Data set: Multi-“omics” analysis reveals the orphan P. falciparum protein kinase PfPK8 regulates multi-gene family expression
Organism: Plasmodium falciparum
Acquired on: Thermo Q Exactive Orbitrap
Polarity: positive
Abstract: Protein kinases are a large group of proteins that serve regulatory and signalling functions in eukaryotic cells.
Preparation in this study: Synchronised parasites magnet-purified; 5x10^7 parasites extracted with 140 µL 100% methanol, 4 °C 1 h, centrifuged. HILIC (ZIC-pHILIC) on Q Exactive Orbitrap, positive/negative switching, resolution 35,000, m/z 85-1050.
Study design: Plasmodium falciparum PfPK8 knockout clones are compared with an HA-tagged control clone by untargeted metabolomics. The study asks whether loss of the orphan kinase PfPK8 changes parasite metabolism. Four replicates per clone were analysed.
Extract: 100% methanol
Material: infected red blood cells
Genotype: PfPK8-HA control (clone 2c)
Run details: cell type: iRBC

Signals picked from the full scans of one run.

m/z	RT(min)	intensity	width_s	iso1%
729.681	4.39	1.2e6	13	-
739.576	4.39	1.1e6	5	-
769.484	4.39	1.0e6	6	-
730.708	4.39	9.5e5	11	-
729.581	4.39	8.6e5	8	-
759.643	4.39	4.3e5	17	-
851.533	4.39	3.5e5	7	-
644.317	4.41	1.3e6	13	-
758.100	4.41	1.3e6	10	-
702.548	4.41	1.3e6	9	-
624.488	4.41	1.2e6	6	-
644.499	4.41	1.2e6	9	-
710.004	4.41	1.2e6	7	119
737.579	4.41	1.1e6	34	-
701.558	4.41	1.0e6	21	-
658.215	4.41	1.0e6	11	-
791.120	4.41	1.0e6	7	-
609.987	4.41	8.7e5	7	-
610.388	4.41	7.4e5	18	-
901.850	4.41	4.8e5	7	-
626.022	4.41	4.1e5	7	-
610.186	4.42	1.4e6	14	-
621.951	4.42	1.2e6	5	-
693.737	4.42	1.2e6	18	-
651.858	4.42	1.1e6	5	-
653.411	4.42	1.0e6	8	-
700.662	4.42	1.0e6	6	-
814.624	4.42	6.5e5	6	-
636.218	4.44	1.3e6	6	-
626.730	4.44	1.3e6	4	-
724.676	4.44	1.1e6	5	-
689.552	4.44	8.1e5	6	-
735.711	4.44	7.4e5	9	-
667.024	4.44	5.4e5	6	-
756.623	4.44	3.5e5	6	-
693.839	4.45	1.4e6	8	-
667.122	4.45	1.4e6	25	-
617.280	4.45	1.3e6	3	-
741.465	4.45	1.3e6	3	-
662.717	4.45	1.3e6	15	-
668.424	4.45	1.3e6	5	-
614.290	4.45	1.2e6	11	-
664.417	4.45	1.2e6	18	-
649.513	4.45	1.1e6	6	-
660.860	4.45	1.1e6	6	-
660.600	4.45	1.0e6	9	-
744.246	4.45	8.2e5	12	-
787.665	4.45	8.2e5	6	-
1056.284	4.45	6.8e5	7	-
647.784	4.45	6.8e5	7	-
220.154	4.45	6.2e5	5	-
339.289	4.45	3.6e5	8	-
741.590	4.47	1.2e6	7	-
644.225	4.47	1.2e6	6	-
660.235	4.47	1.2e6	13	-
734.679	4.47	1.1e6	16	-
614.592	4.47	1.1e6	8	-
769.106	4.47	1.0e6	11	-
729.905	4.47	9.9e5	11	-
778.597	4.47	8.8e5	8	-
818.763	4.47	7.5e5	6	-
621.837	4.47	6.4e5	10	-
203.128	4.48	1.3e6	10	-
627.065	4.48	1.0e6	17	-
612.278	4.48	6.5e5	6	-
791.245	4.50	1.1e6	8	-
752.345	4.50	7.3e5	5	-
773.704	4.50	6.3e5	8	-
785.648	4.50	5.0e5	6	-
607.385	4.50	3.1e5	9	-
644.407	4.51	1.4e6	15	-
649.409	4.51	1.3e6	6	-
661.640	4.51	1.3e6	7	-
660.416	4.51	1.2e6	10	-
644.591	4.51	1.1e6	15	-
710.447	4.51	9.4e5	7	-
651.076	4.51	7.5e5	10	-
700.555	4.53	1.3e6	13	-
640.405	4.53	1.3e6	15	-
618.692	4.53	1.1e6	16	-
684.248	4.53	1.0e6	10	-
724.899	4.53	9.9e5	6	-
739.689	4.53	7.8e5	9	-
780.113	4.53	7.8e5	6	-
636.849	4.54	1.2e6	3	-
86.952	4.54	8.0e5	14	-
637.070	4.54	6.2e5	8	-
678.507	4.54	6.1e5	11	-
650.012	4.56	1.3e6	7	-
619.093	4.56	1.0e6	14	-
731.603	4.56	9.0e5	15	-
672.425	4.56	8.9e5	6	-
144.982	4.56	8.9e5	17	-
695.771	4.56	8.9e5	10	-
614.390	4.56	7.8e5	11	-
693.936	4.56	7.2e5	20	-
693.635	4.56	5.6e5	7	-
426.358	4.56	3.1e5	12	-
636.741	4.58	1.1e6	6	-
697.440	4.58	1.0e6	4	-
371.265	4.58	6.5e5	9	-
687.181	4.58	3.5e5	5	-
626.953	4.59	1.3e6	5	-
802.631	4.59	1.3e6	7	-
640.315	4.59	1.2e6	4	-
777.615	4.59	1.0e6	11	-
388.252	4.59	9.3e5	14	-
680.328	4.59	6.6e5	11	-
122.096	4.59	6.1e5	15	-
184.074	4.59	4.1e5	78	-
697.542	4.59	3.4e5	11	-
184.067	4.59	3.3e5	43	-
626.570	4.59	3.3e5	13	-
341.305	4.61	1.3e6	21	-
675.649	4.61	1.2e6	8	-
715.118	4.61	1.2e6	7	-
680.930	4.61	1.1e6	10	-
616.572	4.61	9.6e5	6	-
689.637	4.61	8.5e5	7	-
814.622	4.61	7.0e5	10	-
87.621	4.61	5.1e5	14	-
627.996	4.62	9.9e5	6	-
700.106	4.62	4.9e5	6	-
213.112	4.62	3.4e5	14	-
676.330	4.64	1.4e6	8	-
761.733	4.64	1.1e6	8	-
724.783	4.64	1.1e6	6	-
676.127	4.64	1.1e6	7	-
690.323	4.64	1.0e6	18	-
525.375	4.64	8.7e5	12	-
613.163	4.64	6.0e5	5	-
656.748	4.64	3.3e5	6	-
614.491	4.65	1.2e6	5	-
980.275	4.65	5.2e5	5	-
686.560	4.67	7.9e5	8	-
662.567	4.67	7.5e5	14	-
248.149	4.67	7.1e5	18	-
645.109	4.68	1.3e6	6	-
428.373	4.68	8.8e5	8	-
735.962	4.68	7.6e5	6	-
622.062	4.68	7.0e5	12	-
339.290	4.68	6.9e5	8	-
640.134	4.70	9.5e5	8	-
171.101	4.70	8.7e5	6	-
279.159	4.70	8.7e5	6	-
510.392	4.70	7.4e5	18	-
538.144	4.70	5.5e5	18	-
480.311	4.70	4.5e5	13	-
257.267	4.70	2.6e5	9	-
231.123	4.70	2.5e5	6	-
689.234	4.71	8.6e5	4	-
640.703	4.71	8.4e5	13	-
215.128	4.71	5.1e5	6	-
584.525	4.71	4.6e5	11	-
508.376	4.73	1.2e6	14	-
640.313	4.73	9.6e5	6	-
520.339	4.73	8.0e5	8	-
651.523	4.74	1.0e6	7	-
632.525	4.74	7.3e5	6	-
614.565	4.74	7.1e5	5	-
217.107	4.74	7.1e5	9	-
764.529	4.74	3.8e5	8	-
667.422	4.76	1.1e6	6	-
536.165	4.76	8.3e5	6	-
199.096	4.76	8.0e5	5	-
169.086	4.76	6.1e5	17	-
268.191	4.76	6.0e5	3	-
641.206	4.78	1.3e6	5	-
654.313	4.78	1.2e6	5	-
761.734	4.78	1.1e6	6	-
656.638	4.78	9.4e5	6	-
452.313	4.78	8.0e5	6	-
86.066	4.78	7.1e5	4	-
729.525	4.78	7.0e5	8	-
982.266	4.78	3.9e5	7	-
429.375	4.78	3.0e5	16	-
632.305	4.79	1.4e6	4	-
234.133	4.79	1.1e6	6	-
685.232	4.79	1.0e6	7	-
627.898	4.79	9.0e5	9	-
644.499	4.79	7.9e5	9	-
239.139	4.79	7.3e5	8	-
468.343	4.79	7.0e5	6	-
822.600	4.79	7.0e5	7	-
482.325	4.79	5.2e5	12	-
469.339	4.81	1.1e6	6	-
486.317	4.81	1.1e6	6	-
410.240	4.81	1.1e6	5	-
348.257	4.81	9.2e5	5	-
467.331	4.81	7.3e5	6	-
631.844	4.81	7.2e5	6	-
797.588	4.81	6.6e5	7	-
356.254	4.82	1.4e6	6	-
244.154	4.82	1.3e6	6	-
500.271	4.82	1.1e6	6	-
597.434	4.82	1.1e6	6	-
412.304	4.82	1.1e6	4	-
359.217	4.82	1.0e6	8	-
215.175	4.82	1.0e6	10	-
598.418	4.82	8.9e5	4	-
